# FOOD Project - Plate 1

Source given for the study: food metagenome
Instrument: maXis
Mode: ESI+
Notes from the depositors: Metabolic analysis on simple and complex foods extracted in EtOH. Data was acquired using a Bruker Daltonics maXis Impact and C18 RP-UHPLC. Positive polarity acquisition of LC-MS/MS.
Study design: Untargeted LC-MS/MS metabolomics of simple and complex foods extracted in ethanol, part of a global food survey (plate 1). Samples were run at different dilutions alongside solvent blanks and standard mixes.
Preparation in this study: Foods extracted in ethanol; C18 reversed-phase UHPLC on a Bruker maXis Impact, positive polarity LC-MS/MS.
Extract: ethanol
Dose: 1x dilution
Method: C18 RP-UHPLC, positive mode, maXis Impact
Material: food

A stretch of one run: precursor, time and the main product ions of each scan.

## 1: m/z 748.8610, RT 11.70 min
467.308 100
447.290 91
117.092 84
679.460 81
438.288 79
737.505 73
409.270 72
417.264 71
525.361 66
496.332 63
175.133 63
380.251 60
505.332 58
347.206 57
747.248 54
747.008 53
446.287 51
389.251 51
467.813 49
621.421 45
504.332 44
533.349 44
87.044 44
745.495 42
701.813 40
504.834 40
591.388 39
233.175 37

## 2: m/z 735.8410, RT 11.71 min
735.839 100
733.494 5
409.269 4
687.134 3
117.093 3
447.296 3
467.311 3
733.237 3
453.293 3
395.248 3
482.315 3
424.274 3
732.986 3
99.081 3
679.461 3
438.291 3
718.973 3
419.266 2
361.227 2
366.231 2
718.728 2
525.356 2
525.855 2
496.831 2
496.331 2
389.251 2
477.304 2
540.359 2

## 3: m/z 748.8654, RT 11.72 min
496.330 100
679.456 99
117.092 88
389.249 85
438.292 83
737.508 83
409.274 81
133.086 76
446.284 67
583.397 67
747.257 66
467.311 65
563.372 63
533.854 63
447.297 60
533.349 60
747.003 60
505.335 59
579.373 59
175.134 58
621.413 56
115.076 55
504.327 55
417.769 53
695.450 53
409.770 48
186.127 48
351.226 48

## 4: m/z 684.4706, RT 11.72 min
438.289 100
447.293 99
409.269 80
679.463 79
505.334 77
496.332 74
389.252 73
467.313 71
380.249 62
621.418 62
467.812 55
175.133 54
525.353 52
563.376 52
117.092 50
351.227 40
233.178 33
371.244 33
525.851 31
157.122 30
438.794 29
409.770 29
186.125 28
380.748 28
331.210 27
342.221 27
439.289 26
680.465 26

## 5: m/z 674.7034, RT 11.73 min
674.701 100
117.092 8
671.450 8
438.289 7
671.202 6
447.295 6
483.300 6
563.376 6
505.335 5
534.341 5
409.267 5
177.114 5
81.031 4
99.081 4
555.365 4
175.134 4
389.253 4
504.326 4
621.420 4
583.389 4
475.313 4
671.690 4
89.061 4
512.330 3
133.086 3
255.164 3
468.310 3
672.135 3

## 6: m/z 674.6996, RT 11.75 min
674.701 100
671.449 6
117.091 5
621.413 5
671.951 5
671.197 5
175.132 5
505.336 5
409.268 4
467.315 4
599.394 4
438.286 4
519.340 4
388.247 4
446.282 4
380.250 3
570.364 3
548.361 3
504.327 3
108.084 3
562.369 3
563.372 3
475.311 3
548.852 3
577.368 3
440.277 3
497.821 3
389.249 3

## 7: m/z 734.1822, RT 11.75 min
687.140 100
117.092 88
438.291 88
389.251 85
424.276 76
679.454 72
447.292 65
621.424 63
731.882 62
467.311 60
496.331 60
505.334 60
419.263 56
651.427 56
686.804 56
99.081 52
395.254 52
540.358 51
732.073 51
175.133 50
380.245 47
730.491 47
157.123 46
409.264 45
687.482 44
511.335 43
593.386 42
731.689 42

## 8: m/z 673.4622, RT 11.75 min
671.452 100
671.199 82
548.360 66
671.693 66
417.260 64
563.367 61
117.091 61
175.133 60
670.948 59
476.311 57
505.341 56
133.088 55
115.075 54
447.284 53
584.384 51
555.376 49
490.321 48
483.307 47
435.258 46
533.349 46
613.404 45
374.234 44
446.789 44
577.884 43
432.270 39
475.308 39
628.401 39
418.259 39

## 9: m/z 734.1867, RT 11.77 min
424.272 100
117.091 74
389.250 72
511.338 69
447.292 65
409.264 63
380.247 62
621.419 61
496.332 58
731.679 57
563.374 56
540.352 56
313.200 55
186.125 55
453.297 54
686.805 52
438.286 50
505.333 50
687.138 48
482.316 47
730.486 47
723.479 47
477.309 45
731.886 44
419.263 43
679.457 43
467.308 42
598.404 41

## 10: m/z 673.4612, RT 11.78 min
117.091 100
584.386 97
671.460 88
177.112 82
505.317 81
621.409 81
533.351 74
671.801 72
563.363 71
157.123 69
417.762 68
670.936 68
395.251 66
403.253 66
447.282 62
389.238 61
411.253 61
599.401 61
133.087 60
468.299 59
527.340 58
642.928 58
439.780 56
540.339 56
519.341 56
175.135 55
319.171 55
439.282 55

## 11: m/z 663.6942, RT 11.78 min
663.696 100
660.195 10
660.446 7
475.305 7
490.314 7
468.297 7
577.375 6
660.693 6
548.380 5
519.333 5
177.114 4
403.250 4
533.361 4
439.283 4
381.237 4
661.435 4
359.222 3
621.414 3
497.333 3
446.291 3
410.260 3
395.252 3
511.329 3
521.337 3
468.797 3
483.816 3
391.231 3

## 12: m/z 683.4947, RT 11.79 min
467.309 100
438.292 91
409.270 81
447.290 78
389.253 66
505.336 66
380.248 62
621.423 60
679.461 60
563.377 59
117.091 58
496.332 57
438.790 53
554.374 44
175.134 42
525.852 42
525.349 40
448.293 36
467.816 34
351.229 34
663.696 32
680.471 30
468.306 29
663.441 29
371.242 29
380.747 29
409.768 26
496.835 26

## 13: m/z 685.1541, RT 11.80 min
409.270 100
438.289 93
447.292 84
621.420 83
467.310 81
679.460 79
496.330 79
505.333 77
389.252 70
117.092 58
380.247 57
409.772 52
438.796 50
380.752 48
563.382 48
525.357 47
467.810 47
680.457 42
622.420 38
554.373 37
351.227 36
186.123 33
233.176 33
612.417 31
157.105 31
682.452 30

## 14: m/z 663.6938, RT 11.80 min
663.696 100
533.350 7
512.325 6
410.264 5
505.337 4
551.345 4
432.268 4
396.744 4
599.399 4
388.254 4
504.834 4
417.271 4
562.373 4
569.882 4
409.266 4
541.355 3
511.343 3
519.833 3
133.083 3
584.383 3
421.242 3
468.302 3
660.441 3
177.111 3
504.347 3
613.412 3
570.875 3
562.872 3

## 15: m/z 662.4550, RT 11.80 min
660.438 100
659.031 94
490.315 83
432.278 77
660.193 76
659.937 75
548.855 73
425.266 64
475.315 63
410.265 62
483.307 62
621.410 62
562.375 60
468.296 57
569.381 55
525.357 53
649.423 53
395.256 52
454.286 52
660.694 50
482.314 50
659.457 50
374.227 49
117.090 47
115.076 47
511.355 46

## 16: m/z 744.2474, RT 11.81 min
744.247 100
721.163 14
380.251 12
117.092 11
740.998 9
741.492 9
740.746 9
741.235 8
720.823 8
175.133 7
438.295 7
721.495 6
737.510 6
409.272 6
133.089 6
496.336 6
157.123 5
115.078 5
541.349 5
467.313 5
359.222 5
99.079 5
621.428 5
484.308 5
563.376 5
533.341 4
463.288 4
526.341 4

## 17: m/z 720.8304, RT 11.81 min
720.830 100
718.729 47
718.980 33
718.479 32
719.235 29
496.330 8
438.289 7
117.091 7
402.262 5
409.267 5
157.121 5
563.376 5
707.719 5
707.976 5
157.106 5
525.344 5
679.461 5
447.290 5
380.251 4
467.313 4
547.362 4
708.483 4
433.278 4
665.442 4
389.252 4
707.476 4
621.404 4
505.334 4

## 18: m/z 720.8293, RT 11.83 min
720.829 100
718.727 31
718.978 24
718.479 16
719.225 15
447.292 6
438.293 5
431.280 5
496.331 5
505.328 5
467.311 4
351.230 4
685.709 4
117.092 4
380.249 4
389.251 4
489.834 4
409.266 4
402.254 4
380.749 4
707.724 4
175.135 3
679.459 3
460.301 3
525.350 3
549.357 3
491.326 3
707.468 3

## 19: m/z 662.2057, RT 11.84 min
591.402 100
475.306 95
658.433 89
658.641 81
555.367 81
388.245 68
360.207 63
628.924 62
453.299 61
551.349 61
660.439 60
658.822 58
133.085 56
519.325 56
657.426 55
526.350 54
598.397 51
475.811 49
461.285 48
621.414 47
609.383 46
650.419 46
659.439 46
504.326 45
505.325 45
439.280 44
483.813 43
660.597 43

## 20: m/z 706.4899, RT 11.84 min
706.489 100
687.139 23
686.805 21
438.289 19
687.475 17
685.961 16
447.296 15
679.463 14
583.899 13
409.270 12
467.313 12
351.227 10
621.422 10
380.246 10
389.251 9
496.332 9
525.351 8
186.123 8
467.811 8
215.150 7
233.177 7
409.773 7
612.413 7
680.466 7
496.835 6
438.789 6
685.712 6
117.093 6

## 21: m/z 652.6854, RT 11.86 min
652.687 100
649.627 12
650.028 10
133.091 6
649.826 5
555.376 5
403.249 4
540.358 4
562.357 4
135.002 4
425.258 4
649.440 4
405.244 4
504.325 4
519.338 4
468.295 4
649.753 4
391.237 4
417.266 4
461.303 4
377.212 3
635.419 3
490.318 3
381.241 3
205.144 3
117.093 3

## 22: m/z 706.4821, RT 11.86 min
706.487 100
687.140 18
447.294 13
438.288 12
467.308 12
686.810 11
679.457 10
687.471 10
409.270 10
505.331 10
685.950 10
563.380 10
380.246 9
525.354 9
554.371 8
117.091 7
175.133 7
704.556 7
389.255 6
671.392 6
409.768 6
438.791 6
381.251 6
448.304 6
612.908 6
496.833 6
467.810 5
688.716 5

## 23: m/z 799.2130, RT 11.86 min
799.212 100
795.530 11
795.778 6
796.031 4
409.272 4
795.279 4
117.090 3
99.083 3
177.113 3
679.465 3
461.294 3
467.315 3
175.133 3
784.513 3
667.431 2
784.269 2
438.287 2
447.289 2
380.241 2
410.262 2
505.333 2
577.375 2
490.312 2
554.882 2
432.266 2
435.254 2
796.281 2
151.084 2

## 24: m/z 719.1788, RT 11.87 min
467.310 100
402.257 68
117.093 65
679.456 59
607.399 51
505.326 51
380.246 50
621.419 50
438.288 47
175.133 46
518.346 46
460.299 44
389.253 43
447.294 42
433.275 42
467.811 42
99.080 41
233.174 41
429.282 41
563.360 39
489.323 39
431.283 37
380.746 37
409.772 37
525.355 37
438.792 36
331.215 35
547.364 34

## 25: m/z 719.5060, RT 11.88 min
438.288 100
402.262 86
505.339 77
665.437 76
496.334 76
409.268 75
431.283 75
389.250 72
380.249 70
375.234 70
679.458 68
460.801 66
447.296 65
467.312 65
621.414 65
518.348 64
460.300 64
705.480 64
409.770 62
117.089 62
563.379 62
351.226 61
157.120 60
547.355 60
175.130 57
410.265 56
371.238 54
505.311 54

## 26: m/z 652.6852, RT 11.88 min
652.688 100
649.424 9
649.619 9
650.033 7
403.254 6
475.311 6
649.842 5
424.272 5
533.356 4
410.260 4
650.227 4
490.316 4
439.284 4
447.295 4
349.188 4
482.822 4
177.112 4
649.925 4
562.880 3
424.776 3
468.293 3
482.319 3
89.059 3
540.361 3
419.254 3
133.085 3
650.435 3
577.372 3

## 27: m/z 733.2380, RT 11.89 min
733.240 100
117.091 9
496.335 8
721.980 8
175.131 7
505.332 7
563.373 7
157.122 6
570.369 6
621.425 6
467.306 6
707.148 6
453.290 5
447.283 5
431.282 5
730.478 5
424.268 5
525.349 5
433.274 5
389.253 5
642.432 5
490.319 5
99.078 5
337.204 5
477.308 5
718.975 4
438.291 4
438.792 4

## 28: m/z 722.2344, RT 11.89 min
722.230 100
718.731 25
718.980 24
489.324 15
117.091 12
373.237 11
563.376 10
460.300 10
380.247 10
621.423 9
505.330 9
438.285 9
431.279 9
718.474 9
707.724 9
447.293 9
467.309 9
433.273 8
554.377 8
409.268 8
518.345 8
389.255 8
679.464 7
719.228 7
547.362 7
720.486 7
381.238 7
606.408 7

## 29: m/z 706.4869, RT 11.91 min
706.487 100
409.267 6
679.460 5
389.251 5
496.333 5
438.293 5
447.295 5
467.309 4
496.833 4
685.958 4
380.250 4
554.372 4
186.125 3
117.091 3
621.416 3
438.791 3
703.554 3
525.350 3
505.338 3
686.802 3
115.076 3
233.174 2
99.081 2
351.226 2
467.812 2
603.416 2

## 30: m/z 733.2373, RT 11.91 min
733.238 100
453.299 9
117.091 9
706.827 6
722.485 6
447.288 6
707.165 6
99.080 6
730.496 5
729.994 5
438.287 5
511.341 4
468.301 4
722.246 4
721.987 4
482.314 4
715.483 4
730.158 4
711.471 4
540.858 4
380.249 4
525.351 4
157.104 4
172.110 3
679.464 3
495.313 3
696.960 3
730.259 3

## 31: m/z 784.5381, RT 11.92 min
784.536 100
555.363 3
781.016 3
351.224 3
99.081 3
780.774 3
496.832 3
447.290 3
117.090 3
679.464 3
467.309 3
157.124 3
781.270 2
438.286 2
554.873 2
505.337 2
439.285 2
438.787 2
525.857 2
497.823 2
175.133 2
410.760 2
555.873 2
739.488 2
402.260 2
584.382 2
584.882 2
496.323 2

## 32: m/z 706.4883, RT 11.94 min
706.488 100
447.295 6
467.310 6
679.461 6
409.269 5
438.288 5
380.252 5
505.342 4
554.372 4
621.424 4
175.134 4
409.770 4
525.355 4
563.375 4
525.861 3
389.252 3
496.332 3
438.791 3
351.228 3
583.397 2
685.959 2
87.045 2
467.817 2
612.421 2
117.091 2
99.081 2
564.381 2
410.266 2

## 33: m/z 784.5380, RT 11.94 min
784.539 100
780.772 4
781.018 4
737.504 3
467.311 3
781.532 3
409.266 3
380.245 3
525.349 3
496.334 3
389.252 3
781.282 2
157.122 2
438.278 2
563.379 2
679.468 2
175.135 2
555.358 2
554.371 2
447.294 2
439.280 2
439.782 2
621.416 2
738.500 2
157.107 2
351.230 2
739.487 2
117.092 2

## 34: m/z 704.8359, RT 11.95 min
447.297 100
438.290 76
496.333 74
679.463 73
380.250 68
525.352 67
563.383 67
467.308 63
505.335 59
685.964 56
117.093 56
621.423 55
409.269 54
685.711 53
186.126 47
389.255 45
554.375 41
313.203 40
496.834 40
467.811 35
175.136 33
438.792 32
685.455 32
583.393 31
371.240 30
680.463 30
351.231 30
506.340 30

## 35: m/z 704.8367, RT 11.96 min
467.313 100
438.289 85
409.268 83
496.328 82
505.334 75
380.246 64
389.252 58
679.457 58
447.297 58
563.376 56
685.456 55
117.090 54
175.132 53
621.418 52
685.712 52
685.953 51
186.124 50
157.124 49
467.814 44
496.838 42
525.353 39
554.372 38
371.242 35
380.750 33
409.774 29
99.080 28
351.224 28
686.212 27

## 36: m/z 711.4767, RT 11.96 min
711.478 100
707.975 9
696.452 7
708.223 7
504.335 7
409.265 6
697.230 6
433.282 5
707.829 5
117.091 5
570.365 5
175.135 5
454.282 5
177.110 5
708.470 5
475.303 5
447.282 5
707.488 4
519.334 4
505.315 4
432.268 4
526.345 4
707.714 4
700.224 4
577.383 4
621.413 4
133.085 4
687.146 4

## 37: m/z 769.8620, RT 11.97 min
769.861 100
766.512 6
409.269 4
766.265 4
721.168 3
186.124 3
733.229 3
591.401 3
438.290 3
525.354 3
475.307 3
766.759 2
117.093 2
496.330 2
733.755 2
679.462 2
721.499 2
554.368 2
446.288 2
563.377 2
733.492 2
460.306 2
754.994 2
389.252 2
695.451 2
81.033 2
395.258 2
405.246 2

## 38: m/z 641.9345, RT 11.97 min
641.934 100
135.004 8
366.233 8
374.225 6
425.269 6
638.438 6
533.851 5
526.840 5
373.241 5
490.811 5
417.268 4
361.223 4
410.265 4
475.301 4

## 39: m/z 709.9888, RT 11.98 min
706.488 100
706.822 99
707.157 40
706.154 20
707.492 19
707.830 7
707.719 5
707.978 4
708.152 2
708.222 2
706.979 2
99.080 2
706.909 2
446.287 2
696.468 1
708.464 1
534.345 1
708.061 1
409.262 1
599.390 1
117.092 1
679.460 1
577.377 1
706.315 1
505.338 1

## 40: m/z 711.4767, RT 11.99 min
711.477 100
707.825 7
708.224 6
707.975 6
396.247 6
99.081 6
389.247 6
696.714 5
490.316 5
707.720 5
614.401 4
418.255 4
584.372 4
699.987 4
554.366 4
447.289 4
708.458 4
175.136 4
432.277 4
233.179 4
117.091 4
409.265 4
707.488 3
520.321 3
621.401 3
679.448 3
687.441 3
446.284 3

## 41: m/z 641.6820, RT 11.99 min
641.680 100
569.374 6
438.284 5
409.271 5
453.301 4
511.341 4
135.004 4
518.841 3
417.771 3
579.377 3
614.422 3
639.411 3

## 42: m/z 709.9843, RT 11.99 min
706.487 100
706.821 97
707.156 44
706.151 22
707.488 17
707.827 7
707.729 3
707.972 2
708.156 2
706.580 2
706.353 1
708.459 1
706.955 1
475.305 1
708.239 1
460.301 1

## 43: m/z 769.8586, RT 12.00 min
769.863 100
766.255 4
417.266 4
117.091 4
621.416 3
504.330 3
562.371 3
438.289 3
505.334 3
447.292 3
721.161 3
525.355 3
766.501 3
99.081 3
496.328 2
409.271 2
409.772 2
313.205 2
389.253 2
81.031 2
467.303 2
446.285 2
405.247 2
554.373 2
737.504 2
533.347 2
767.000 2
359.227 2

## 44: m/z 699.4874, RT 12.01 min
696.457 100
696.657 63
438.287 61
496.334 55
467.307 52
696.963 51
117.091 49
679.468 48
696.719 47
505.334 41
447.289 40
409.268 38
438.786 37
696.858 36
525.354 36
380.251 35
389.247 32
697.210 31
696.256 29
554.376 28
563.370 28
157.103 27
186.125 26
175.133 26
621.414 26
467.811 26
429.285 24
525.857 22

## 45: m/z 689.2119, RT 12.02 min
689.210 100
685.709 63
685.959 59
687.650 44
686.210 40
687.463 29
687.135 17
686.713 15
685.455 14
686.463 14
686.801 13
674.701 10
679.455 10
674.951 10
554.376 9
685.893 9
675.201 8
447.287 7
409.267 7
519.838 7
108.085 7
686.964 6
117.092 6
674.459 6
389.243 6
409.769 6
157.125 6
371.238 5

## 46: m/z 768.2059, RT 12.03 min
766.509 100
438.290 78
766.257 73
679.461 54
505.331 49
117.093 48
766.006 48
446.284 47
417.265 47
533.343 46
475.305 44
525.353 41
409.270 39
467.308 36
621.419 36
447.287 35
737.499 35
562.366 34
438.791 34
620.414 33
720.829 32
388.242 32
607.392 30
511.333 30
133.088 29
157.122 29
496.327 29
695.458 29

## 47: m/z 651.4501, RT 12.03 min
409.265 100
117.090 97
527.835 92
505.336 91
576.387 88
649.811 86
567.336 82
621.415 75
583.399 69
393.210 68
467.313 65
460.297 62
371.241 61
547.361 57
589.396 57
177.113 53
612.928 53
527.329 51

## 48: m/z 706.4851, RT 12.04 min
706.485 100
467.309 6
447.293 6
409.268 5
679.459 5
438.288 5
496.330 5
505.334 4
389.248 4
380.248 4
563.373 4
689.212 3
438.789 3
117.092 3
525.350 3
621.416 3
186.124 3
175.134 3
467.811 3
525.854 2
554.374 2
351.225 2
313.200 2
496.834 2
157.121 2
688.957 2
583.393 2
409.772 2

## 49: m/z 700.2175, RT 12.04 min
700.217 100
438.286 17
447.293 16
409.267 15
505.336 15
467.308 14
496.329 13
679.460 12
117.091 12
175.133 12
389.248 11
563.373 11
380.250 11
554.375 10
409.766 9
525.357 9
621.415 9
371.240 7
496.833 7
313.200 7
157.122 6
696.714 6
429.283 6
186.124 6
438.790 6
99.080 6
525.852 6
696.961 5

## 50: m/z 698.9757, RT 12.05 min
696.462 100
447.289 84
389.250 82
696.962 67
505.330 62
563.372 62
409.270 61
679.460 61
438.289 54
467.312 53
371.240 49
233.175 48
696.654 48
697.217 46
621.415 46
117.093 41
496.836 36
696.858 36
696.707 35
157.121 35
175.132 34
696.260 33
331.207 31
438.787 31
380.248 30
525.349 30
496.329 30
439.285 29

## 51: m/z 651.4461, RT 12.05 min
467.308 100
525.352 59
625.378 49
496.326 45
554.875 43
447.291 41
440.246 36
527.335 35
547.355 35
117.088 35
409.266 35
393.208 34
467.806 34
438.289 33
505.323 32
489.310 32
563.358 32
554.381 30
585.872 29
556.352 29
497.326 28
583.897 28
649.442 28
255.159 28
585.368 27
621.410 27
639.391 27
643.411 27
